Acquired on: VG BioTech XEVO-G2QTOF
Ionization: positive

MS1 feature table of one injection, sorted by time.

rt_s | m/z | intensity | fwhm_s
627 | 182.960 | 2.8e2 | 2
627 | 228.233 | 1.7e2 | 2
627 | 532.343 | 1.4e2 | 2
627 | 132.530 | 1.5e2 | 1
627 | 160.983 | 1.5e2 | 1
627 | 173.129 | 3.9e2 | 1
627 | 131.533 | 2.9e2 | 5
627 | 147.927 | 1.3e2 | 4
628 | 255.211 | 3.2e2 | 2
628 | 173.132 | 3.0e2 | 3
628 | 156.991 | 2.8e2 | 1
628 | 355.099 | 1.8e2 | 1
628 | 149.929 | 1.5e2 | 3
628 | 223.987 | 4.5e2 | 11
629 | 255.207 | 2.7e2 | 3
629 | 160.986 | 1.3e2 | 2
629 | 163.039 | 4.2e2 | 6
629 | 284.908 | 2.6e2 | 9
629 | 281.244 | 1.8e2 | 3
629 | 279.232 | 1.7e2 | 1
630 | 163.036 | 2.4e2 | 2
630 | 267.271 | 2.3e2 | 1
630 | 532.326 | 1.7e2 | 3
630 | 284.918 | 2.5e2 | 2
630 | 149.927 | 1.3e2 | 2
630 | 91.504 | 3.8e2 | 4
630 | 188.958 | 2.8e2 | 5
630 | 173.129 | 2.3e2 | 4
630 | 299.201 | 1.9e2 | 1
631 | 85.075 | 2.7e2 | 2
631 | 132.530 | 1.9e2 | 4
631 | 165.984 | 1.3e2 | 2
631 | 156.988 | 1.5e2 | 4
631 | 149.023 | 1.7e2 | 5
631 | 130.052 | 1.6e2 | 3
631 | 99.511 | 1.5e2 | 5
631 | 186.983 | 4.2e2 | 4
632 | 141.978 | 1.9e2 | 3
632 | 114.017 | 1.5e2 | 3
632 | 169.088 | 1.8e2 | 4
633 | 287.052 | 2.6e2 | 3
634 | 109.521 | 1.3e2 | 3
634 | 299.203 | 1.9e2 | 3
634 | 190.960 | 1.6e2 | 5
634 | 112.517 | 1.6e2 | 2
634 | 255.229 | 1.6e2 | 5
634 | 354.934 | 1.6e2 | 3
635 | 156.991 | 3.1e2 | 1
635 | 611.160 | 1.4e2 | 4
635 | 102.128 | 1.8e2 | 2
635 | 615.405 | 2.3e2 | 2
635 | 160.983 | 1.7e2 | 4
635 | 255.218 | 1.5e2 | 1
635 | 101.065 | 1.3e2 | 2
635 | 110.017 | 1.3e2 | 2
636 | 223.992 | 3.1e2 | 1
636 | 147.931 | 2.1e2 | 6
636 | 182.962 | 1.9e2 | 3
636 | 171.149 | 1.7e2 | 2
636 | 132.529 | 1.5e2 | 1
636 | 251.189 | 1.7e2 | 2
636 | 299.197 | 1.6e2 | 2
637 | 186.978 | 4.3e2 | 3
637 | 158.961 | 1.4e2 | 3
637 | 178.989 | 1.4e2 | 5
637 | 111.116 | 1.8e2 | 3
637 | 223.989 | 4.4e2 | 8
637 | 101.070 | 2.2e2 | 2
637 | 284.266 | 1.7e2 | 3
637 | 182.956 | 1.6e2 | 4
638 | 255.232 | 1.8e2 | 1
638 | 299.207 | 1.4e2 | 3
638 | 132.531 | 1.4e2 | 4
638 | 153.131 | 1.3e2 | 1
639 | 101.073 | 2.6e2 | 3
639 | 169.084 | 1.6e2 | 2
639 | 110.020 | 1.7e2 | 7
640 | 615.405 | 1.4e2 | 2
640 | 148.062 | 1.7e2 | 6
640 | 174.958 | 1.4e2 | 2
640 | 532.331 | 1.3e2 | 4
640 | 267.267 | 2.9e2 | 2
640 | 156.996 | 1.3e2 | 2
641 | 160.984 | 2.5e2 | 2
641 | 85.076 | 2.2e2 | 4
641 | 99.512 | 1.3e2 | 6
641 | 102.128 | 1.3e2 | 3
642 | 186.981 | 2.8e2 | 3
642 | 190.957 | 2.1e2 | 12
642 | 283.260 | 6.1e2 | 3
644 | 113.016 | 5.2e2 | 5
644 | 186.984 | 3.8e2 | 5
644 | 91.504 | 3.5e2 | 3
644 | 141.980 | 2.8e2 | 4
644 | 112.518 | 5.1e2 | 4
644 | 284.910 | 3.9e2 | 7
644 | 131.533 | 5.2e2 | 4
644 | 114.014 | 1.4e2 | 3
645 | 163.034 | 1.9e2 | 1
645 | 149.931 | 1.9e2 | 2
645 | 169.082 | 1.3e2 | 1
646 | 156.994 | 1.4e2 | 4
646 | 156.991 | 2.2e2 | 7
646 | 140.993 | 2.9e2 | 2
646 | 130.050 | 1.8e2 | 2
646 | 354.415 | 1.7e2 | 2
647 | 284.913 | 2.0e2 | 3
647 | 91.007 | 1.5e2 | 2
647 | 284.918 | 1.7e2 | 3
647 | 169.086 | 1.6e2 | 2
647 | 188.955 | 1.7e2 | 2
648 | 267.271 | 4.4e2 | 2
648 | 281.248 | 2.2e2 | 2
649 | 149.020 | 1.5e2 | 2
649 | 224.165 | 1.8e2 | 6
649 | 254.157 | 1.4e2 | 2
649 | 489.309 | 1.3e2 | 4
651 | 407.340 | 1.7e2 | 5
651 | 524.383 | 1.4e2 | 4
651 | 153.139 | 1.8e2 | 4
651 | 363.314 | 1.5e2 | 4
651 | 401.271 | 1.4e2 | 9
652 | 255.232 | 4.9e2 | 11
652 | 449.105 | 1.7e2 | 4
653 | 526.426 | 3.6e2 | 4
653 | 381.073 | 2.8e2 | 6
653 | 173.133 | 1.6e2 | 11
653 | 241.211 | 1.6e2 | 4
653 | 641.482 | 1.4e2 | 9
654 | 466.416 | 2.7e2 | 5
654 | 571.593 | 1.8e2 | 4
654 | 235.176 | 1.6e2 | 5
654 | 269.244 | 1.6e2 | 14
654 | 213.186 | 1.3e2 | 7
654 | 465.372 | 4.3e2 | 3
654 | 265.254 | 3.4e2 | 12
654 | 570.456 | 3.2e2 | 6
654 | 570.603 | 2.8e2 | 4
654 | 341.215 | 2.5e2 | 4
654 | 109.101 | 2.2e2 | 8
654 | 509.406 | 2.2e2 | 9
654 | 136.023 | 2.0e2 | 5
654 | 279.092 | 2.0e2 | 4
654 | 685.512 | 1.6e2 | 5
654 | 235.139 | 1.5e2 | 3
654 | 811.521 | 1.4e2 | 5
654 | 199.168 | 1.4e2 | 5
655 | 421.353 | 6.1e2 | 8
655 | 249.257 | 5.5e2 | 11
655 | 607.268 | 3.3e2 | 4
655 | 723.470 | 3.1e2 | 8
655 | 465.389 | 2.9e2 | 6
655 | 235.208 | 2.2e2 | 6
655 | 301.213 | 1.8e2 | 9
655 | 510.438 | 1.5e2 | 7
655 | 213.221 | 1.5e2 | 5
655 | 459.302 | 5.2e2 | 11
655 | 289.178 | 3.0e2 | 5
655 | 509.415 | 2.6e2 | 10
655 | 227.201 | 2.5e2 | 14
655 | 460.314 | 2.4e2 | 6
655 | 373.258 | 2.2e2 | 7
655 | 151.097 | 2.0e2 | 19
655 | 658.512 | 1.8e2 | 16
655 | 352.310 | 1.6e2 | 9
655 | 422.350 | 1.6e2 | 6
655 | 90.506 | 1.5e2 | 4
655 | 97.101 | 1.4e2 | 8
656 | 352.320 | 5.8e2 | 5
656 | 223.989 | 3.4e2 | 8
656 | 249.149 | 3.4e2 | 7
656 | 394.348 | 2.1e2 | 4
656 | 398.241 | 2.1e2 | 8
656 | 422.369 | 2.0e2 | 4
656 | 592.379 | 1.7e2 | 13
656 | 504.302 | 1.5e2 | 11
656 | 416.282 | 1.4e2 | 5
656 | 170.091 | 1.4e2 | 23
656 | 109.521 | 1.4e2 | 13
656 | 95.085 | 1.3e2 | 15
657 | 438.378 | 5.7e2 | 7
657 | 435.288 | 5.1e2 | 4
657 | 167.108 | 4.9e2 | 3
657 | 591.391 | 4.7e2 | 15
657 | 618.409 | 2.8e2 | 9
657 | 341.206 | 2.6e2 | 11
657 | 343.228 | 2.3e2 | 5
657 | 599.622 | 2.2e2 | 9
657 | 137.133 | 2.1e2 | 11
657 | 237.147 | 1.9e2 | 10
657 | 125.096 | 1.9e2 | 6
657 | 83.086 | 1.7e2 | 11
657 | 657.275 | 1.6e2 | 7
657 | 221.157 | 1.6e2 | 7
657 | 114.090 | 1.4e2 | 13
657 | 724.470 | 1.3e2 | 12
657 | 758.564 | 1.3e2 | 4
658 | 634.414 | 4.6e2 | 10
658 | 316.201 | 3.7e2 | 8
658 | 614.491 | 2.6e2 | 9
